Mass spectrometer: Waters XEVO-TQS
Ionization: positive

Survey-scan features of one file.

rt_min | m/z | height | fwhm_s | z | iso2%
9.23 | 759.793 | 1.0e8 | 88 | - | -
9.23 | 782.647 | 1.0e8 | 8 | - | -
9.23 | 782.263 | 1.0e8 | 12 | - | -
9.23 | 786.233 | 1.0e8 | 8 | - | -
9.23 | 808.063 | 1.0e8 | 24 | - | -
9.23 | 808.127 | 9.9e7 | 24 | - | -
9.23 | 808.191 | 9.7e7 | 14 | - | -
9.23 | 764.594 | 9.7e7 | 8 | - | -
9.23 | 807.999 | 9.7e7 | 8 | - | -
9.23 | 760.881 | 9.6e7 | 90 | - | -
9.23 | 782.583 | 9.6e7 | 12 | - | -
9.23 | 782.007 | 9.5e7 | 8 | - | -
9.23 | 783.160 | 9.5e7 | 8 | - | -
9.23 | 764.082 | 9.4e7 | 8 | - | -
9.23 | 807.743 | 9.3e7 | 8 | - | -
9.23 | 764.018 | 9.3e7 | 8 | - | -
9.23 | 805.886 | 9.3e7 | 24 | - | -
9.23 | 782.776 | 9.1e7 | 8 | - | -
9.23 | 788.089 | 9.1e7 | 24 | - | -
9.23 | 808.255 | 9.0e7 | 8 | - | -
9.23 | 787.129 | 9.0e7 | 8 | - | -
9.23 | 783.096 | 9.0e7 | 8 | - | -
9.23 | 782.712 | 8.9e7 | 8 | - | -
9.23 | 807.679 | 8.7e7 | 8 | - | -
9.23 | 782.840 | 8.5e7 | 8 | - | -
9.23 | 764.978 | 8.4e7 | 8 | - | -
9.23 | 788.409 | 8.3e7 | 22 | - | -
9.23 | 808.319 | 8.2e7 | 8 | - | -
9.23 | 788.025 | 7.9e7 | 22 | - | -
9.23 | 788.281 | 7.9e7 | 22 | - | -
9.23 | 788.153 | 7.9e7 | 27 | - | -
9.23 | 787.961 | 7.8e7 | 22 | - | -
9.23 | 788.345 | 7.4e7 | 22 | - | -
9.23 | 757.872 | 7.3e7 | 24 | - | -
9.23 | 788.473 | 7.3e7 | 22 | - | -
9.23 | 576.953 | 6.9e7 | 14 | - | -
9.23 | 788.601 | 6.8e7 | 22 | - | -
9.23 | 805.822 | 6.8e7 | 16 | - | -
9.23 | 788.537 | 6.6e7 | 22 | - | -
9.23 | 788.665 | 5.9e7 | 20 | - | -
9.23 | 788.729 | 5.2e7 | 18 | - | -
9.30 | 599.360 | 1.3e8 | 12 | - | -
9.30 | 603.457 | 1.3e8 | 10 | - | -
9.30 | 599.744 | 1.3e8 | 12 | - | -
9.30 | 625.288 | 1.3e8 | 8 | - | -
9.30 | 599.680 | 1.3e8 | 12 | - | -
9.30 | 625.608 | 1.3e8 | 8 | - | -
9.30 | 599.616 | 1.3e8 | 12 | - | -
9.30 | 599.808 | 1.3e8 | 12 | - | -
9.30 | 625.672 | 1.3e8 | 8 | - | -
9.30 | 625.096 | 1.3e8 | 10 | - | -
9.30 | 625.032 | 1.3e8 | 8 | - | -
9.30 | 603.009 | 1.3e8 | 8 | - | -
9.30 | 575.160 | 1.3e8 | 6 | - | -
9.30 | 575.224 | 1.3e8 | 6 | - | -
9.30 | 600.064 | 1.3e8 | 12 | - | -
9.30 | 626.761 | 1.3e8 | 6 | - | -
9.30 | 625.736 | 1.3e8 | 8 | - | -
9.30 | 601.153 | 1.3e8 | 6 | - | -
9.30 | 601.217 | 1.3e8 | 6 | - | -
9.30 | 575.288 | 1.3e8 | 6 | - | -
9.30 | 626.057 | 1.3e8 | 6 | - | -
9.30 | 599.872 | 1.3e8 | 12 | - | -
9.30 | 625.800 | 1.3e8 | 6 | - | -
9.30 | 575.352 | 1.3e8 | 6 | - | -
9.30 | 600.000 | 1.2e8 | 12 | - | -
9.30 | 599.936 | 1.2e8 | 12 | - | -
9.30 | 598.976 | 1.2e8 | 12 | - | -
9.30 | 601.089 | 1.2e8 | 8 | - | -
9.30 | 626.121 | 1.2e8 | 6 | - | -
9.30 | 624.968 | 1.2e8 | 8 | - | -
9.30 | 575.416 | 1.2e8 | 6 | - | -
9.30 | 625.993 | 1.2e8 | 6 | - | -
9.30 | 602.945 | 1.2e8 | 8 | - | -
9.30 | 626.185 | 1.2e8 | 6 | - | -
9.30 | 601.024 | 1.2e8 | 8 | - | -
9.30 | 625.864 | 1.2e8 | 6 | - | -
9.30 | 575.480 | 1.2e8 | 6 | - | -
9.30 | 575.544 | 1.1e8 | 6 | - | -
9.30 | 600.128 | 1.1e8 | 12 | - | -
9.30 | 575.096 | 1.1e8 | 6 | - | -
9.30 | 601.537 | 1.1e8 | 6 | - | -
9.30 | 601.281 | 1.1e8 | 6 | - | -
9.30 | 601.345 | 1.1e8 | 6 | - | -
9.30 | 575.608 | 1.1e8 | 6 | - | -
9.30 | 600.192 | 1.1e8 | 14 | - | -
9.30 | 601.409 | 1.1e8 | 6 | - | -
9.30 | 625.929 | 1.1e8 | 6 | - | -
9.30 | 600.256 | 1.1e8 | 12 | - | -
9.30 | 600.960 | 1.1e8 | 6 | - | -
9.30 | 626.249 | 1.1e8 | 6 | - | -
9.30 | 575.672 | 1.0e8 | 6 | - | -
9.30 | 575.032 | 1.0e8 | 6 | - | -
9.30 | 626.313 | 1.0e8 | 6 | - | -
9.30 | 601.601 | 1.0e8 | 6 | - | -
9.30 | 598.912 | 9.9e7 | 8 | - | -
9.30 | 575.864 | 9.8e7 | 6 | - | -
9.30 | 575.992 | 9.7e7 | 6 | - | -
9.30 | 575.736 | 9.7e7 | 6 | - | -
9.30 | 651.280 | 9.6e7 | 6 | - | -
